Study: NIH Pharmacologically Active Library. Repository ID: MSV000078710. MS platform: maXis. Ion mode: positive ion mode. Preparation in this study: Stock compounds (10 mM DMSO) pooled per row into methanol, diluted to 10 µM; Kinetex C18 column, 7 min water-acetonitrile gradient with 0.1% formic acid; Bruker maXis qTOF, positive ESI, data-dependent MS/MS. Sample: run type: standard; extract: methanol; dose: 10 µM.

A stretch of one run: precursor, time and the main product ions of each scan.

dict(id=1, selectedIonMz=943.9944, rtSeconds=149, mz_array=[941.028, 136.070, 606.784, 789.988, 501.777, 415.769, 790.984, 380.994, 542.709, 769.922, 902.012, 268.852, 344.886, 551.750, 869.353, 329.956, 583.758, 395.262], intensity_array=[100, 93, 89, 78, 76, 75, 75, 65, 64, 62, 60, 58, 58, 58, 58, 56, 56, 55])

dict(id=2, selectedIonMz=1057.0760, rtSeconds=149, mz_array=[943.990, 136.072, 332.999, 946.007, 138.074, 944.994, 185.013, 572.827, 1013.905, 898.023, 841.505, 548.250, 685.743, 945.965, 355.076, 238.178, 849.498, 137.077], intensity_array=[100, 39, 12, 12, 12, 12, 10, 10, 9, 9, 8, 8, 8, 8, 8, 8, 8, 7])

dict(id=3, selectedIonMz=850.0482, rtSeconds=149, mz_array=[807.997, 675.984, 809.008, 432.944, 448.342, 193.050, 544.960, 411.837, 565.962, 786.908, 359.946, 543.951, 552.012, 793.364, 810.017, 175.984, 642.687, 710.686], intensity_array=[100, 21, 19, 18, 18, 15, 15, 15, 14, 14, 14, 13, 13, 13, 13, 12, 12, 12])

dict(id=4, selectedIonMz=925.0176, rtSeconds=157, mz_array=[922.011, 923.008, 789.989, 677.980, 565.959, 321.929, 791.000, 678.977, 453.949, 247.929, 922.167, 319.936, 451.961, 454.935, 791.007, 411.950, 566.954, 657.975], intensity_array=[100, 34, 13, 10, 4, 4, 3, 3, 2, 2, 2, 2, 2, 2, 2, 2, 2, 2])

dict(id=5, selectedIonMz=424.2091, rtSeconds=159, mz_array=[198.044, 216.052, 234.063, 170.050, 224.041, 158.018, 81.985, 188.061, 227.051, 218.046, 199.041, 324.068, 168.034, 312.142, 152.037, 357.289, 273.171, 201.048], intensity_array=[100, 91, 38, 31, 26, 24, 23, 23, 22, 22, 21, 21, 21, 20, 20, 20, 19, 18])

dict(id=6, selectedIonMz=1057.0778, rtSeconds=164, mz_array=[943.987, 136.073, 944.997, 513.869, 478.928, 137.082, 767.864, 945.325, 377.247, 543.702, 809.711, 945.981, 597.558, 947.009, 677.637, 804.995, 973.411, 737.458], intensity_array=[100, 59, 27, 16, 15, 15, 14, 13, 12, 12, 12, 12, 11, 11, 11, 11, 11, 11])

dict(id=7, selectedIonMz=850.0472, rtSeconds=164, mz_array=[675.977, 807.995, 809.008, 655.963, 696.008, 563.964, 234.973, 543.966, 319.370, 301.885, 311.073, 595.930, 810.011, 476.913, 250.904, 227.000, 492.963, 307.978], intensity_array=[100, 99, 64, 50, 45, 35, 33, 31, 30, 28, 28, 28, 28, 27, 27, 26, 26, 25])

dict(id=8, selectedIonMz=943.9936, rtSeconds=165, mz_array=[830.039, 699.604, 332.208, 428.667, 477.383, 509.884, 514.808, 902.027, 754.794, 621.393, 605.770, 125.068, 712.114, 540.778, 573.394, 771.686, 922.263, 712.709], intensity_array=[100, 87, 85, 81, 81, 77, 69, 69, 63, 62, 60, 54, 54, 52, 52, 50, 48, 44])

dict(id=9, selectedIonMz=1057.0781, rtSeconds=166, mz_array=[943.991, 944.985, 136.073, 641.871, 615.893, 523.880, 686.734, 277.086, 137.080, 135.007, 946.991, 817.859, 896.426, 960.686, 964.026, 662.772, 731.008, 736.901], intensity_array=[100, 79, 55, 33, 27, 23, 22, 22, 21, 21, 20, 19, 19, 18, 18, 18, 18, 18])

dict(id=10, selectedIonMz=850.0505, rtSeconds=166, mz_array=[807.998, 808.995, 675.992, 299.928, 315.947, 676.990, 292.246, 259.969, 166.033, 677.943, 552.008, 250.907, 348.975, 808.510, 236.964, 277.096, 339.914, 366.821], intensity_array=[100, 31, 19, 17, 16, 15, 13, 13, 11, 11, 10, 10, 10, 10, 10, 10, 10, 10])

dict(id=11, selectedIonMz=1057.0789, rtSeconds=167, mz_array=[943.988, 136.073, 107.996, 897.940, 677.979, 606.946, 938.503, 270.978, 689.188, 648.812, 318.901, 755.850, 698.735, 586.946, 733.038, 714.884, 1029.876, 449.882], intensity_array=[100, 34, 15, 11, 10, 9, 9, 9, 8, 8, 7, 7, 7, 7, 7, 7, 7, 6])

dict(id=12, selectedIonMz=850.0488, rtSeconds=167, mz_array=[807.994, 809.021, 809.001, 451.954, 808.067, 248.925, 807.510, 489.113, 339.947, 675.991, 797.075, 301.982, 348.971, 431.927, 462.062, 553.768, 217.080, 657.419], intensity_array=[100, 28, 20, 19, 17, 14, 14, 13, 13, 13, 13, 11, 11, 11, 11, 11, 11, 11])

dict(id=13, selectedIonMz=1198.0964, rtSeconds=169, mz_array=[277.092, 944.970, 557.544, 142.067, 296.875, 275.112, 759.696, 782.832, 848.599, 278.098, 279.097, 625.876, 855.320, 944.011, 792.978, 114.114, 813.334, 964.643], intensity_array=[100, 15, 15, 14, 13, 12, 12, 12, 12, 12, 12, 12, 12, 11, 11, 11, 11, 11])

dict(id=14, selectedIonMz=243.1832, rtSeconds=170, mz_array=[102.092, 123.116, 95.085, 108.096, 123.073, 114.093, 160.123, 101.020, 82.950, 96.091, 129.061, 124.119, 175.146, 128.104, 122.101, 84.078, 145.093, 184.173], intensity_array=[100, 41, 11, 11, 7, 6, 6, 6, 5, 5, 5, 5, 5, 5, 5, 5, 5, 5])

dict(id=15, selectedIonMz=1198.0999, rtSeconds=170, mz_array=[277.091, 943.996, 278.094, 171.173, 428.939, 276.874, 279.111, 946.022, 747.082, 686.697, 699.808, 280.952, 859.330, 103.987, 414.998, 277.912, 696.585, 872.736], intensity_array=[100, 20, 15, 9, 9, 8, 8, 8, 7, 7, 7, 7, 6, 6, 6, 6, 5, 5])

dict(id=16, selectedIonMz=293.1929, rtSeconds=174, mz_array=[205.100, 162.056, 202.110, 126.055, 120.045, 145.051, 87.069, 272.914, 123.134, 158.198, 121.033, 226.005, 163.086, 143.094, 117.095, 156.027, 162.084, 164.120], intensity_array=[100, 53, 40, 32, 30, 29, 21, 19, 18, 18, 17, 16, 15, 14, 14, 14, 14, 14])

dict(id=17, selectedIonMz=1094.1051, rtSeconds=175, mz_array=[173.107, 144.083, 171.059, 156.089, 178.076, 116.048, 662.710, 145.083, 854.314, 859.365, 662.864, 340.865, 631.825, 683.951, 648.903, 175.109, 482.856, 819.641], intensity_array=[100, 72, 46, 32, 30, 28, 26, 25, 24, 24, 22, 20, 20, 20, 18, 17, 17, 17])

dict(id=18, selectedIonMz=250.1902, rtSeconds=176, mz_array=[116.109, 102.090, 123.119, 234.955, 99.048, 107.852, 145.050, 131.040, 62.991, 103.098, 88.925, 120.060, 134.063, 143.077, 173.108, 177.103, 135.035, 144.083], intensity_array=[100, 76, 69, 30, 30, 28, 26, 25, 25, 23, 22, 22, 21, 21, 20, 20, 20, 20])

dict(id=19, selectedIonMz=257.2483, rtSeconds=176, mz_array=[202.106, 102.090, 145.049, 123.119, 143.093, 169.096, 162.079, 198.012, 99.046, 131.100, 101.084, 103.057, 138.086, 101.020, 186.946, 46.013, 227.120, 118.926], intensity_array=[100, 53, 52, 39, 34, 34, 23, 23, 23, 23, 22, 21, 21, 20, 20, 20, 19, 18])

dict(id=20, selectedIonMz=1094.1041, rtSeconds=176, mz_array=[144.081, 171.100, 173.107, 156.082, 44.919, 143.074, 787.595, 76.908, 87.976, 759.674, 592.756, 925.693, 174.116, 433.879, 921.977, 74.091, 65.980, 171.058], intensity_array=[100, 52, 36, 24, 23, 23, 23, 22, 22, 21, 20, 20, 19, 19, 19, 19, 17, 17])

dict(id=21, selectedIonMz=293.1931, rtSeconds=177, mz_array=[202.107, 145.051, 102.091, 123.118, 99.043, 146.052, 203.117, 101.026, 228.129, 127.045, 209.082, 193.141, 128.110, 139.834, 240.191, 101.997, 175.106, 141.131], intensity_array=[100, 84, 82, 46, 37, 34, 26, 25, 21, 19, 19, 15, 13, 13, 13, 12, 12, 11])

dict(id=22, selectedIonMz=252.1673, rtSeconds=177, mz_array=[120.059, 121.061, 122.057, 102.092, 202.107, 203.114, 146.001, 69.061, 145.049, 172.080, 198.926, 112.929, 142.844, 146.054, 89.006, 199.929, 144.074, 116.106], intensity_array=[100, 85, 72, 59, 53, 46, 41, 36, 36, 33, 33, 33, 31, 31, 29, 29, 28, 24])

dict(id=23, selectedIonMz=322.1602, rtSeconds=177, mz_array=[122.058, 120.058, 120.086, 123.062, 173.137, 203.173, 123.121, 284.171, 120.010, 171.095, 248.081, 145.045, 120.116, 216.951, 121.056, 188.012, 173.163, 195.244], intensity_array=[100, 77, 30, 23, 23, 23, 22, 20, 19, 19, 18, 16, 16, 15, 14, 14, 11, 10])

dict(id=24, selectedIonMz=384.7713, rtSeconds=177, mz_array=[102.093, 202.109, 123.118, 302.197, 102.128, 145.046, 296.206, 102.049, 285.182, 95.081, 128.113, 110.093, 271.043, 324.220, 249.107, 96.853, 313.193, 314.208], intensity_array=[100, 52, 37, 31, 30, 24, 24, 23, 22, 21, 20, 20, 20, 20, 19, 19, 18, 18])

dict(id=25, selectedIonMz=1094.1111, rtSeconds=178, mz_array=[144.080, 173.108, 922.023, 174.112, 131.967, 735.750, 828.674, 829.580, 171.095, 944.003, 292.134, 177.008, 855.873, 1047.921, 645.713, 108.885, 145.086, 171.056], intensity_array=[100, 42, 22, 19, 15, 14, 14, 14, 13, 13, 12, 12, 12, 12, 11, 11, 11, 11])

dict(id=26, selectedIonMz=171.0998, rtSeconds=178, mz_array=[144.081, 134.945, 130.067, 116.061, 128.057, 119.050, 143.096, 116.929, 121.124, 154.896, 117.050, 143.067, 72.883, 83.097], intensity_array=[100, 39, 31, 28, 28, 28, 26, 25, 25, 24, 22, 22, 12, 6])

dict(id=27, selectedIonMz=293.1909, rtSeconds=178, mz_array=[145.047, 202.108, 123.119, 193.138, 102.088, 197.125, 203.114, 70.900, 99.040, 228.120, 128.107, 101.026, 124.121, 216.978, 103.093, 236.899, 146.051, 204.193], intensity_array=[100, 35, 33, 27, 26, 23, 23, 21, 18, 18, 17, 16, 15, 12, 11, 10, 10, 7])

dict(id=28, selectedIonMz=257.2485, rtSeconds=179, mz_array=[102.092, 145.048, 202.107, 95.085, 128.109, 146.054, 103.095, 100.047, 203.110, 99.048, 204.128, 75.982, 86.921, 198.923, 198.141, 140.124, 142.932, 211.021], intensity_array=[100, 64, 39, 37, 23, 18, 16, 16, 16, 15, 15, 14, 14, 14, 14, 14, 14, 13])

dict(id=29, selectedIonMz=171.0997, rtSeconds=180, mz_array=[144.081, 143.074, 115.057, 127.041, 134.944, 116.062, 142.061, 130.067, 129.054, 63.960, 121.899, 117.068, 86.014, 142.937, 128.050, 140.046, 145.083], intensity_array=[100, 69, 31, 22, 21, 20, 20, 19, 19, 18, 18, 17, 16, 16, 15, 15, 15])

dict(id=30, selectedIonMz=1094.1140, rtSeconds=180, mz_array=[144.082, 173.108, 174.113, 922.008, 923.014, 483.831, 115.054, 143.077, 145.087, 881.667, 171.100, 88.989, 528.038, 48.927, 145.055, 118.114, 277.995, 171.065], intensity_array=[100, 80, 16, 8, 8, 8, 7, 7, 7, 7, 7, 7, 6, 6, 6, 6, 6, 6])

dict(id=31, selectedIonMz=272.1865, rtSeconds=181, mz_array=[145.047, 156.976, 160.124, 115.040, 157.038, 109.073, 254.244, 110.098, 102.092, 116.072, 123.118, 144.079, 103.089, 116.108, 156.072, 98.072, 272.185, 128.106], intensity_array=[100, 57, 51, 49, 49, 48, 47, 46, 43, 43, 42, 42, 41, 40, 40, 38, 38, 37])

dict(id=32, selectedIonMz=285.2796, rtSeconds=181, mz_array=[144.082, 145.050, 143.095, 145.084, 101.024, 202.109, 123.121, 178.919, 243.149, 156.102, 219.079, 126.054, 162.071, 143.077, 107.090, 171.095, 45.900, 124.119], intensity_array=[100, 67, 38, 29, 21, 21, 20, 19, 19, 18, 17, 17, 17, 16, 16, 15, 15, 14])

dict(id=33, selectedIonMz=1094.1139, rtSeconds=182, mz_array=[173.108, 144.082, 174.110, 145.084, 922.009, 143.073, 144.052, 156.077, 175.112, 123.081, 923.015, 108.129, 91.948, 151.107, 62.939, 104.998, 76.015, 132.885], intensity_array=[100, 94, 14, 13, 3, 2, 2, 2, 2, 1, 1, 1, 1, 1, 1, 1, 1, 1])

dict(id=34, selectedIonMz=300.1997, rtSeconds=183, mz_array=[202.106, 145.049, 99.044, 245.150, 116.107, 143.095, 145.086, 216.125, 156.053, 138.121, 123.118, 115.036, 151.036, 227.138, 228.123, 116.085, 124.039, 271.155], intensity_array=[100, 95, 66, 61, 56, 50, 43, 42, 39, 37, 33, 31, 31, 31, 31, 30, 30, 30])

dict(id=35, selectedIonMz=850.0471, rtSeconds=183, mz_array=[807.996, 808.972, 675.981, 563.960, 543.965, 410.990, 319.946, 259.007, 809.006, 203.111, 432.955, 809.984, 167.032, 266.927, 485.296, 570.077, 512.354, 311.201], intensity_array=[100, 39, 16, 15, 13, 13, 12, 12, 11, 11, 11, 11, 10, 10, 10, 10, 10, 10])

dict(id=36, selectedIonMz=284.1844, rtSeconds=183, mz_array=[202.107, 144.080, 123.121, 145.049, 71.985, 143.094, 203.118, 101.852, 107.883, 82.885, 282.131, 101.030, 102.098, 208.131, 228.126, 129.057, 173.105, 188.905], intensity_array=[100, 92, 39, 31, 26, 25, 25, 24, 22, 21, 19, 18, 18, 18, 17, 16, 16, 16])

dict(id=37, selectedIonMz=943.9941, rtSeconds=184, mz_array=[943.996, 424.491, 453.468, 299.363, 389.942, 580.042, 166.028, 602.795, 903.011, 561.805, 612.238, 471.867, 191.064, 894.645, 653.688, 623.225, 612.750, 781.096], intensity_array=[100, 31, 29, 27, 27, 24, 23, 23, 23, 22, 21, 21, 20, 20, 19, 18, 17, 17])

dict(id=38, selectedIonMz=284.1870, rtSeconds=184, mz_array=[202.110, 123.120, 145.050, 144.082, 99.046, 143.096, 101.020, 100.972, 156.099, 171.121, 102.091, 284.183, 126.055, 121.063, 130.997, 145.081, 146.049, 204.113], intensity_array=[100, 85, 85, 61, 57, 27, 27, 23, 23, 23, 22, 22, 21, 20, 20, 20, 20, 19])

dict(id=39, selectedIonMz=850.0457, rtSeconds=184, mz_array=[807.998, 808.990, 285.181, 675.983, 467.025, 175.987, 173.991, 202.114, 339.954, 350.221, 319.918, 560.947, 768.466, 149.947, 563.949, 790.469, 567.381, 471.962], intensity_array=[100, 40, 34, 34, 22, 21, 21, 21, 21, 20, 20, 20, 20, 19, 19, 19, 18, 17])

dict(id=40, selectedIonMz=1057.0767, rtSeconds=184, mz_array=[943.983, 878.856, 184.154, 586.695, 502.014, 1039.876, 132.111, 249.113, 884.826, 239.095, 491.858, 707.453, 688.832, 772.841, 552.190, 918.640, 819.014, 204.091], intensity_array=[100, 29, 22, 22, 21, 21, 18, 18, 17, 17, 17, 16, 16, 16, 15, 15, 15, 14])

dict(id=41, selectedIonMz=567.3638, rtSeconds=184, mz_array=[567.357, 202.109, 324.205, 486.290, 485.278, 145.048, 228.123, 203.113, 188.968, 305.204, 398.990, 255.257, 445.245, 171.965, 447.289, 184.094, 327.226, 88.937], intensity_array=[100, 96, 67, 64, 59, 51, 34, 31, 30, 29, 29, 28, 28, 26, 26, 25, 24, 24])

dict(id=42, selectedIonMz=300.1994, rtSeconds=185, mz_array=[145.049, 202.109, 159.068, 102.092, 203.112, 123.116, 101.022, 216.121, 128.108, 99.044, 95.080, 102.851, 116.046, 124.127, 162.071, 186.076, 107.084, 141.136], intensity_array=[100, 76, 73, 71, 51, 50, 35, 35, 34, 28, 22, 21, 21, 21, 21, 20, 19, 19])

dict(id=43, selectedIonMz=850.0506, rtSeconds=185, mz_array=[808.003, 202.109, 175.988, 485.286, 768.465, 810.026, 132.998, 115.103, 123.119, 46.959, 668.471, 124.117, 145.998, 227.924, 423.310, 164.960, 284.188, 237.945], intensity_array=[100, 29, 21, 17, 16, 14, 14, 13, 12, 12, 12, 11, 11, 11, 11, 11, 11, 11])

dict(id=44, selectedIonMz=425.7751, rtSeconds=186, mz_array=[202.107, 145.049, 313.200, 328.233, 284.194, 75.899, 99.044, 297.698, 285.184, 256.158, 134.822, 143.096, 184.135, 126.054, 183.104, 197.136, 170.983, 337.215], intensity_array=[100, 50, 39, 33, 32, 31, 31, 30, 29, 29, 25, 25, 25, 24, 24, 24, 24, 24])

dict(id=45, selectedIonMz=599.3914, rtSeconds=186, mz_array=[102.093, 216.124, 202.104, 302.198, 299.205, 123.117, 467.334, 159.068, 372.249, 103.095, 163.023, 416.236, 128.110, 412.909, 376.292, 166.158, 480.754, 485.294], intensity_array=[100, 60, 52, 43, 42, 40, 40, 37, 36, 34, 34, 31, 31, 30, 28, 28, 28, 28])

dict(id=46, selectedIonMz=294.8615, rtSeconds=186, mz_array=[202.106, 145.050, 123.117, 159.066, 143.094, 102.092, 99.045, 216.122, 169.096, 146.059, 162.082, 101.025, 123.078, 245.154, 115.041, 227.137, 140.141, 55.959], intensity_array=[100, 97, 79, 53, 53, 51, 41, 26, 24, 23, 20, 20, 18, 18, 16, 15, 13, 11])

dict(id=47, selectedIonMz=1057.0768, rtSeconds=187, mz_array=[943.984, 175.035, 136.072, 944.984, 135.841, 946.013, 140.072, 913.242, 820.769, 538.128, 944.113, 133.041, 923.030, 139.042, 545.755, 901.020, 901.988, 936.229], intensity_array=[100, 42, 38, 35, 30, 28, 27, 23, 22, 22, 22, 21, 21, 20, 20, 17, 17, 17])

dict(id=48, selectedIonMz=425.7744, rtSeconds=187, mz_array=[202.108, 123.115, 145.053, 203.113, 324.213, 284.176, 110.095, 184.133, 115.068, 140.145, 180.031, 246.150, 145.960, 174.078, 378.225, 168.176, 239.184, 327.237], intensity_array=[100, 70, 62, 41, 38, 33, 30, 28, 27, 27, 26, 26, 25, 25, 25, 25, 25, 25])

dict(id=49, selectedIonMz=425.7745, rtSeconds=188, mz_array=[202.107, 324.211, 245.145, 184.132, 285.190, 145.052, 123.116, 166.166, 113.108, 246.978, 266.026, 327.880, 124.124, 297.681, 309.152, 162.081, 410.030, 143.089], intensity_array=[100, 30, 28, 28, 21, 18, 16, 14, 13, 11, 11, 11, 11, 11, 11, 11, 11, 10])

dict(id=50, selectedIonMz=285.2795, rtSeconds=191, mz_array=[202.111, 102.099, 145.050, 93.056, 146.056, 192.066, 123.125, 136.075, 49.027, 183.110, 143.096, 95.085, 145.079, 203.114, 171.079, 105.108, 184.100, 155.087], intensity_array=[100, 43, 42, 26, 23, 23, 23, 23, 20, 20, 20, 19, 18, 18, 18, 17, 17, 17])

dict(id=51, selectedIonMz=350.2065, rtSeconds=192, mz_array=[143.094, 216.125, 202.106, 145.050, 159.066, 227.138, 102.091, 123.116, 203.108, 156.103, 184.965, 169.096, 47.899, 115.066, 170.089, 239.080, 97.973, 126.051], intensity_array=[100, 61, 60, 48, 34, 33, 33, 28, 18, 18, 17, 17, 16, 16, 15, 15, 15, 15])

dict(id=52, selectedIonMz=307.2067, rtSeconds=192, mz_array=[123.118, 159.064, 202.107, 116.106, 145.049, 146.122, 115.043, 217.126, 102.091, 216.097, 200.146, 184.108, 198.188, 126.058, 220.061, 121.102, 216.928, 99.046], intensity_array=[100, 61, 57, 53, 51, 50, 46, 44, 40, 34, 33, 32, 29, 27, 27, 26, 26, 26])

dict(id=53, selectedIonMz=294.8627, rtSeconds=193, mz_array=[145.048, 102.091, 202.104, 123.115, 136.119, 246.153, 193.130, 122.949, 197.080, 101.024, 170.086, 203.131, 159.069, 162.059, 293.094, 123.050, 99.046, 224.080], intensity_array=[100, 93, 92, 78, 61, 56, 55, 54, 53, 49, 47, 47, 46, 46, 46, 44, 41, 41])

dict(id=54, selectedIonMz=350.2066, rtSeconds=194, mz_array=[202.105, 203.122, 99.044, 123.116, 145.051, 56.913, 216.125, 184.173, 146.054, 140.069, 284.184, 93.070, 99.000, 102.092, 176.082, 229.138, 231.157, 87.120], intensity_array=[100, 65, 58, 57, 54, 49, 43, 42, 39, 37, 36, 35, 35, 35, 35, 35, 34, 32])

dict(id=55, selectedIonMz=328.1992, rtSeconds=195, mz_array=[202.109, 145.053, 143.095, 146.054, 216.123, 102.088, 144.068, 228.132, 115.042, 123.116, 147.054, 93.058, 159.066, 139.945, 140.112, 128.107, 184.097, 131.038], intensity_array=[100, 85, 68, 47, 46, 42, 34, 32, 30, 30, 29, 28, 28, 28, 26, 26, 26, 24])

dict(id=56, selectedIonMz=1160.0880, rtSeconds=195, mz_array=[239.090, 241.068, 240.089, 881.183, 238.123, 826.264, 238.946, 943.999, 668.508, 921.852, 242.077, 166.839, 800.439, 694.858, 226.248, 311.259, 181.042, 940.924], intensity_array=[100, 42, 37, 17, 17, 15, 15, 14, 14, 13, 12, 12, 12, 11, 11, 11, 10, 10])

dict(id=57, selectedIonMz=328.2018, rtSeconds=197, mz_array=[202.107, 101.020, 216.124, 102.091, 145.054, 203.108, 143.091, 123.122, 70.937, 121.986, 140.143, 115.034, 160.073, 245.149, 115.068, 100.076, 129.050, 197.039], intensity_array=[100, 77, 72, 67, 50, 42, 40, 39, 34, 32, 31, 30, 28, 28, 27, 27, 26, 26])

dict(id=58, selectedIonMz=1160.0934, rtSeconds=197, mz_array=[239.088, 240.090, 158.967, 166.063, 693.746, 311.150, 82.033, 939.514, 241.087, 237.153, 238.141, 677.751, 238.870, 596.965, 559.915, 804.667, 887.990, 115.118], intensity_array=[100, 18, 14, 12, 11, 10, 10, 10, 10, 9, 9, 9, 9, 9, 8, 8, 8, 8])

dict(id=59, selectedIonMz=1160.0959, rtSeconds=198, mz_array=[239.091, 241.074, 831.782, 223.806, 119.106, 240.091, 809.852, 1142.038, 829.831, 938.221, 175.038, 562.739, 696.127, 807.696, 208.085, 237.957, 852.081, 929.172], intensity_array=[100, 59, 17, 16, 15, 14, 13, 13, 13, 12, 12, 12, 12, 12, 11, 11, 11, 11])

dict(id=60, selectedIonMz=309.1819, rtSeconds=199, mz_array=[120.059, 159.067, 123.117, 216.125, 145.051, 202.108, 122.053, 99.044, 95.088, 202.060, 108.133, 133.048, 143.885, 228.129, 100.047, 120.077, 121.061, 204.110], intensity_array=[100, 85, 82, 69, 60, 56, 44, 31, 20, 19, 19, 19, 19, 19, 18, 18, 18, 18])

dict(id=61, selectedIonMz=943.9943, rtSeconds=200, mz_array=[943.991, 386.976, 533.167, 339.969, 451.487, 264.973, 533.857, 187.058, 209.134, 324.881, 442.993, 616.297, 506.971, 754.733, 858.594, 341.232, 710.558, 633.862], intensity_array=[100, 44, 41, 37, 36, 35, 34, 33, 30, 30, 30, 29, 28, 28, 28, 27, 26, 24])

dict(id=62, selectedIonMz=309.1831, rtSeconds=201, mz_array=[120.058, 145.052, 122.060, 202.110, 95.079, 132.090, 101.022, 119.011, 138.023, 121.063, 123.119, 141.018, 102.091, 217.139, 159.062, 169.031, 92.022, 184.097], intensity_array=[100, 42, 41, 29, 24, 20, 20, 19, 18, 17, 17, 17, 17, 17, 17, 16, 16, 15])

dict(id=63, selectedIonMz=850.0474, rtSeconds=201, mz_array=[807.994, 808.998, 543.958, 675.990, 563.949, 705.310, 228.130, 317.955, 245.934, 165.930, 144.959, 249.921, 675.814, 175.979, 333.722, 339.937, 566.940, 483.039], intensity_array=[100, 28, 27, 22, 16, 15, 13, 13, 12, 12, 12, 12, 11, 11, 11, 11, 11, 10])

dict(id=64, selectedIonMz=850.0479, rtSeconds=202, mz_array=[807.995, 808.993, 675.983, 808.103, 543.956, 468.440, 225.004, 805.429, 364.092, 563.958, 606.681, 379.949, 408.866, 530.876, 283.008, 471.961, 431.936, 632.725], intensity_array=[100, 25, 20, 20, 18, 17, 17, 16, 16, 16, 16, 15, 15, 15, 15, 15, 14, 14])

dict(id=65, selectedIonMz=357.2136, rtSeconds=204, mz_array=[159.065, 145.051, 123.116, 216.127, 115.039, 99.044, 202.109, 163.822, 115.066, 337.719, 227.141, 121.069, 138.969, 203.125, 102.093, 124.041, 202.150, 126.051], intensity_array=[100, 75, 69, 53, 42, 41, 33, 28, 27, 27, 26, 25, 25, 24, 24, 24, 24, 23])

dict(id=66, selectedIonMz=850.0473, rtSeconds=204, mz_array=[807.999, 809.007, 675.983, 809.076, 810.010, 520.332, 321.975, 340.935, 297.932, 443.001, 607.985, 299.917, 655.957, 808.927, 245.956, 359.957, 161.029, 226.928], intensity_array=[100, 25, 22, 17, 17, 14, 13, 13, 13, 13, 13, 13, 13, 13, 12, 12, 11, 11])

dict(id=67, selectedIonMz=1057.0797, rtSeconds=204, mz_array=[943.999, 633.421, 161.021, 211.055, 707.183, 368.862, 685.782, 140.072, 630.879, 136.073, 277.136, 944.988, 464.872, 520.023, 651.760, 239.088, 456.699, 393.854], intensity_array=[100, 25, 24, 22, 22, 21, 21, 21, 20, 19, 19, 19, 19, 19, 18, 17, 17, 17])

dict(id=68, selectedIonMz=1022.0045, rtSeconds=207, mz_array=[943.981, 466.035, 794.059, 103.067, 642.344, 546.894, 132.977, 798.839, 559.872, 797.732, 634.815, 854.267, 990.667, 685.711, 731.830, 788.729, 1019.588, 433.879], intensity_array=[100, 48, 47, 45, 39, 36, 35, 35, 33, 33, 32, 32, 32, 29, 28, 28, 28, 27])

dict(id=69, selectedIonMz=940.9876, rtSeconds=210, mz_array=[691.917, 661.092, 498.515, 314.120, 133.991, 351.272, 685.410, 481.553, 483.788, 901.970, 436.931, 594.885, 880.048, 545.955, 727.132, 448.877, 775.128, 818.969], intensity_array=[100, 67, 65, 62, 59, 59, 59, 58, 58, 57, 55, 55, 54, 52, 51, 49, 48, 48])

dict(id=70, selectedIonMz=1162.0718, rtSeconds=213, mz_array=[241.069, 181.048, 239.095, 108.147, 943.975, 166.163, 836.812, 116.038, 960.938, 102.089, 1013.468, 818.695, 944.181, 240.099, 467.347, 485.264, 602.824, 637.064], intensity_array=[100, 70, 42, 31, 30, 21, 21, 20, 18, 18, 18, 17, 17, 16, 16, 16, 16, 16])

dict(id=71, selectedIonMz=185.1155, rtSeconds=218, mz_array=[98.985, 115.054, 113.963, 99.060, 182.099, 101.951, 107.129, 169.202], intensity_array=[100, 34, 33, 27, 27, 26, 12, 10])

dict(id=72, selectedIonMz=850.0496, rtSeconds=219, mz_array=[808.002, 319.931, 431.945, 808.993, 328.966, 95.106, 676.961, 695.991, 348.878, 523.961, 675.988, 154.126, 359.919, 259.946, 471.959, 847.376, 354.724, 366.980], intensity_array=[100, 21, 19, 18, 17, 17, 15, 15, 14, 14, 14, 13, 13, 13, 13, 13, 13, 13])

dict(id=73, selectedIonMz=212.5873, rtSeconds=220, mz_array=[196.036, 113.107, 182.042, 197.026, 196.017, 153.057, 155.034, 114.117, 140.053, 100.102, 184.000, 98.089, 106.911, 202.041, 109.014, 174.990, 199.030, 175.040], intensity_array=[100, 91, 83, 80, 72, 66, 48, 44, 42, 41, 40, 39, 39, 39, 38, 38, 38, 37])

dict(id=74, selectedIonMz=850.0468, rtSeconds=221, mz_array=[807.995, 675.986, 808.986, 543.968, 319.964, 291.936, 423.695, 808.096, 694.034, 299.934, 510.886, 523.938, 296.943, 362.848, 485.062, 175.993, 237.972, 552.003], intensity_array=[100, 54, 53, 42, 34, 31, 31, 29, 28, 27, 27, 27, 26, 26, 26, 26, 25, 25])
